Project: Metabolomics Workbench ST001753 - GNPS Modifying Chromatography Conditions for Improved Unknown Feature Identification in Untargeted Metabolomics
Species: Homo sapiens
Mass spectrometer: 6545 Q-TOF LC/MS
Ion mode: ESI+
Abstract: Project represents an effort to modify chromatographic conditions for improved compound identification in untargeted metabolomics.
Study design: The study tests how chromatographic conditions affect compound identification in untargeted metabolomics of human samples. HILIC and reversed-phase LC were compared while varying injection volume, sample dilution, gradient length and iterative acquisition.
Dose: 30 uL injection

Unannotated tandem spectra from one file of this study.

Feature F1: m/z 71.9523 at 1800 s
42.0338 ... 56
43.9531 ... 48
44.0134 ... 71
44.0516 ... 36
48.7550 ... 16
53.0381 ... 31
53.9646 ... 49
55.0544 ... 382
55.9351 ... 225
55.9578 ... 155
56.0495 ... 118
57.0576 ... 279
71.9520 ... 1000

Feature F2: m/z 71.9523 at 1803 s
40.2813 ... 24
42.0340 ... 287
53.0385 ... 32
55.0540 ... 316
55.9344 ... 442
55.9573 ... 130
56.0498 ... 436
56.0783 ... 15
57.0582 ... 431
71.9516 ... 1000

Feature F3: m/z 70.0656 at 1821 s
43.0551 ... 300
43.2384 ... 11
44.0500 ... 18
53.0391 ... 129
53.9383 ... 32
55.9338 ... 36
70.0648 ... 1000

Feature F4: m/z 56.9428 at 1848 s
42.0337 ... 94
56.9422 ... 1000

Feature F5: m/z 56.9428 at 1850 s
41.0266 ... 70
41.0384 ... 62
56.9419 ... 1000

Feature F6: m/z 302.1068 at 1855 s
136.0741 ... 40
162.0550 ... 57
186.0921 ... 59
200.1069 ... 72
214.0855 ... 118
228.0654 ... 41
228.1041 ... 269
238.0857 ... 36
241.0923 ... 59
242.0922 ... 90
256.0986 ... 1000
257.1020 ... 33
274.1072 ... 34
284.1010 ... 81

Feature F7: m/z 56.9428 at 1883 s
55.9347 ... 1000
55.9820 ... 10
56.0495 ... 241
56.0815 ... 9
56.9422 ... 343
56.9647 ... 195
57.0532 ... 24
57.2188 ... 12

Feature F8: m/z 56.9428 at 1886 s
54.9399 ... 25
55.0428 ... 38
56.9419 ... 1000

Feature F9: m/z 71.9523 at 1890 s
40.0598 ... 30
42.0343 ... 249
43.0427 ... 106
53.0396 ... 83
55.0546 ... 166
55.9341 ... 268
55.9571 ... 112
56.0502 ... 389
56.9649 ... 101
57.0572 ... 358
71.9520 ... 1000

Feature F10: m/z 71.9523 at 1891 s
42.0347 ... 323
44.0500 ... 74
53.0380 ... 38
54.9278 ... 33
55.0541 ... 405
55.1933 ... 13
55.9346 ... 308
55.9566 ... 163
56.0499 ... 133
57.0581 ... 431
57.4188 ... 18
71.9522 ... 1000

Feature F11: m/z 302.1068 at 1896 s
136.0748 ... 31
162.0543 ... 132
200.1061 ... 65
214.0858 ... 88
228.1027 ... 193
242.0864 ... 55
256.0987 ... 1000
284.0928 ... 64
302.1025 ... 105

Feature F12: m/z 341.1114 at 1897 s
86.0964 ... 40
109.0628 ... 75
131.0488 ... 58
154.0843 ... 43
175.0690 ... 61
175.1140 ... 38
175.9458 ... 36
185.0932 ... 47
224.8505 ... 44
238.0817 ... 83
251.0205 ... 52
262.0693 ... 36
262.7991 ... 41
279.1086 ... 634
297.1089 ... 38
306.0626 ... 63
309.1694 ... 40
322.7520 ... 45
323.1002 ... 1000
324.0772 ... 169
341.1082 ... 533

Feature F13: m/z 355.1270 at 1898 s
84.0451 ... 90
84.0813 ... 60
85.0844 ... 73
129.0700 ... 70
133.0470 ... 62
152.0416 ... 83
158.0562 ... 84
166.0457 ... 225
184.0702 ... 65
185.0637 ... 64
197.0426 ... 66
211.0602 ... 1000
212.0657 ... 138
213.0772 ... 87
222.1098 ... 76
227.0800 ... 231
227.1161 ... 87
228.0839 ... 118
238.0835 ... 122
239.0775 ... 76
240.0909 ... 109
253.0876 ... 117
254.0847 ... 459
255.1099 ... 251
274.1388 ... 65
279.1083 ... 112
280.0979 ... 88
282.0959 ... 62
283.1366 ... 78
294.0216 ... 65
295.1014 ... 74
309.1232 ... 79
312.1079 ... 64
323.0967 ... 119
338.0110 ... 132
355.1289 ... 698

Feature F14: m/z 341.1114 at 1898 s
95.0865 ... 90
140.1429 ... 62
158.0579 ... 39
168.0310 ... 30
177.0011 ... 31
177.0905 ... 88
195.0621 ... 55
199.0780 ... 40
206.0246 ... 58
224.0899 ... 54
231.0070 ... 53
235.1271 ... 56
238.0853 ... 53
239.1265 ... 51
246.8053 ... 32
255.1210 ... 33
274.9390 ... 37
276.9649 ... 43
279.1096 ... 633
283.1148 ... 65
286.8328 ... 43
294.8117 ... 48
297.0278 ... 50
297.1086 ... 142
297.1775 ... 38
306.0597 ... 68
312.3111 ... 88
313.0544 ... 32
323.1020 ... 1000
324.0755 ... 164
341.1130 ... 244

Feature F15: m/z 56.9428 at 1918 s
42.0328 ... 46
56.9422 ... 1000

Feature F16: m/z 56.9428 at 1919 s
55.9348 ... 1000
56.0494 ... 86
56.9425 ... 326
56.9652 ... 151

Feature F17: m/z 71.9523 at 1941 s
41.0389 ... 94
42.0348 ... 174
43.9512 ... 42
44.0497 ... 51
55.0544 ... 144
55.9352 ... 108
55.9571 ... 86
56.0769 ... 10
57.0578 ... 196
71.9521 ... 1000

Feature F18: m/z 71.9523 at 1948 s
40.0831 ... 12
42.0345 ... 142
43.9525 ... 26
44.0498 ... 24
44.1234 ... 12
53.0380 ... 64
55.0541 ... 218
55.4360 ... 42
55.9351 ... 230
55.9567 ... 273
56.0494 ... 233
57.0572 ... 332
57.8776 ... 19
71.9524 ... 1000

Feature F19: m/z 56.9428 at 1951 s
41.0400 ... 23
56.9422 ... 1000

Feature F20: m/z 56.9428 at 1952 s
55.9348 ... 1000
56.0498 ... 114
56.9426 ... 227
56.9647 ... 138
57.0527 ... 19

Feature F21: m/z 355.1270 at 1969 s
120.0415 ... 152
120.0782 ... 104
183.0667 ... 130
185.0697 ... 129
199.0952 ... 138
201.0669 ... 130
211.0603 ... 1000
212.0680 ... 161
216.1026 ... 168
218.0777 ... 145
221.8046 ... 101
222.0695 ... 100
227.0804 ... 271
228.0640 ... 90
229.0832 ... 164
238.0807 ... 95
238.9180 ... 119
252.0941 ... 108
254.1013 ... 567
255.1099 ... 213
256.1063 ... 109
263.0719 ... 140
265.1230 ... 85
269.0468 ... 104
276.8313 ... 91
277.0359 ... 93
279.1098 ... 363
293.1199 ... 105
294.1258 ... 162
295.1007 ... 135
304.7506 ... 128
309.7881 ... 102
323.1006 ... 545
327.1371 ... 183
327.8152 ... 104
355.1269 ... 719

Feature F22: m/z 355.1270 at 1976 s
79.0559 ... 169
85.0642 ... 203
85.0831 ... 163
123.1129 ... 181
152.0432 ... 177
152.9822 ... 253
160.0974 ... 137
166.0471 ... 128
171.1116 ... 141
175.0599 ... 225
188.0684 ... 175
202.0791 ... 193
208.0906 ... 148
211.0589 ... 1000
212.0650 ... 192
223.0856 ... 180
223.9982 ... 221
227.0827 ... 210
229.0723 ... 144
234.8330 ... 184
236.7978 ... 174
254.1013 ... 454
255.1104 ... 724
265.7992 ... 176
269.1169 ... 174
279.1093 ... 447
293.1225 ... 286
293.8032 ... 158
294.0956 ... 239
311.0833 ... 164
311.1338 ... 165
312.0842 ... 360
312.1013 ... 333
323.1012 ... 426
337.1166 ... 347
355.1219 ... 709

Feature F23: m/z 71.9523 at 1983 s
40.1139 ... 14
40.2218 ... 16
41.6857 ... 32
42.0348 ... 107
42.0419 ... 81
44.0505 ... 101
54.9375 ... 36
55.0540 ... 85
55.9345 ... 122
55.9571 ... 111
56.0498 ... 284
57.0580 ... 400
71.9516 ... 1000

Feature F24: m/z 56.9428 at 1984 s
41.0381 ... 39
56.9427 ... 1000

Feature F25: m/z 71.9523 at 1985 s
40.1295 ... 22
42.0349 ... 262
44.0498 ... 46
55.0176 ... 80
55.0546 ... 263
55.9348 ... 159
55.9574 ... 138
56.0495 ... 83
57.0580 ... 489
71.9524 ... 1000

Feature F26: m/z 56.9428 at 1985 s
42.0343 ... 49
54.9374 ... 26
55.0406 ... 23
56.9421 ... 1000

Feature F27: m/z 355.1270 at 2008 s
58.9604 ... 37
151.0357 ... 32
199.0824 ... 43
209.0750 ... 38
211.0574 ... 39
227.0798 ... 38
228.0617 ... 36
229.0715 ... 35
279.1101 ... 342
280.0800 ... 43
282.0990 ... 42
296.0994 ... 34
311.1134 ... 48
312.1139 ... 44
323.0992 ... 1000
324.1004 ... 35

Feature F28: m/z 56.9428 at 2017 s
40.0266 ... 23
42.0332 ... 45
56.9422 ... 1000

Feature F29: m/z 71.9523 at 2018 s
42.0350 ... 103
43.9527 ... 90
44.0492 ... 185
53.0371 ... 62
55.0547 ... 488
55.9342 ... 144
55.9569 ... 223
56.0494 ... 357
57.0579 ... 795
71.9518 ... 1000

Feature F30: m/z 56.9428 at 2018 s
42.0343 ... 35
43.9554 ... 49
56.9422 ... 1000

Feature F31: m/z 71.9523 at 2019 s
42.0354 ... 178
44.0495 ... 33
53.0375 ... 134
55.0557 ... 277
55.9347 ... 252
55.9566 ... 197
56.0146 ... 32
56.0499 ... 329
57.0576 ... 426
71.9518 ... 1000

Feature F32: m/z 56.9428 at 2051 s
55.9348 ... 1000
55.9885 ... 6
56.0496 ... 157
56.9425 ... 230
56.9650 ... 172
57.0458 ... 16

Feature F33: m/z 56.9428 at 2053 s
42.0343 ... 35
54.9387 ... 46
56.9422 ... 1000

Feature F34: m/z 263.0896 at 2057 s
56.9646 ... 515
88.9685 ... 462
95.0327 ... 286
121.0479 ... 375
132.9710 ... 513
142.8693 ... 489
156.8809 ... 133
157.0489 ... 212
157.0842 ... 113
157.8721 ... 241
162.1014 ... 134
170.8625 ... 176
172.8596 ... 365
174.0468 ... 87
178.9681 ... 103
178.9997 ... 330
183.0654 ... 184
183.9822 ... 105
185.0419 ... 453
186.9345 ... 122
187.8609 ... 769
187.9343 ... 129
189.1245 ... 483
190.9478 ... 157
201.0755 ... 131
201.8328 ... 340
201.8657 ... 261
202.8761 ... 226
203.1052 ... 446
204.9516 ... 246
216.1161 ... 135
217.0680 ... 107
217.9826 ... 243
231.1478 ... 411
244.9959 ... 124
263.0865 ... 1000

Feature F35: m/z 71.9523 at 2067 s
40.2824 ... 36
42.0341 ... 359
44.0493 ... 85
55.0545 ... 268
55.7431 ... 19
55.9343 ... 107
55.9567 ... 158
56.0497 ... 120
56.3105 ... 20
57.0576 ... 180
71.9518 ... 1000

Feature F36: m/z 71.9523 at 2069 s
41.0392 ... 49
42.0345 ... 158
44.0110 ... 12
55.0539 ... 162
55.9342 ... 81
55.9553 ... 24
56.0508 ... 25
57.0571 ... 171
71.9517 ... 1000

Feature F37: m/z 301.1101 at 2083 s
187.0361 ... 1000
213.1027 ... 47
226.0734 ... 109
227.1190 ... 85
229.0981 ... 32
240.0882 ... 68
241.0966 ... 365
255.1124 ... 236
283.1070 ... 84

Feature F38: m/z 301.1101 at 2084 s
187.0358 ... 1000
187.0840 ... 31
213.1028 ... 41
226.0729 ... 55
227.1172 ... 60
229.0993 ... 42
240.0877 ... 36
241.0964 ... 317
255.1122 ... 209
283.1070 ... 94

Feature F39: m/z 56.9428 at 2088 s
42.0345 ... 101
56.9423 ... 1000

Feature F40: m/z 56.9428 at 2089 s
55.9347 ... 1000
56.0497 ... 146
56.9427 ... 228
56.9655 ... 100
57.0529 ... 24
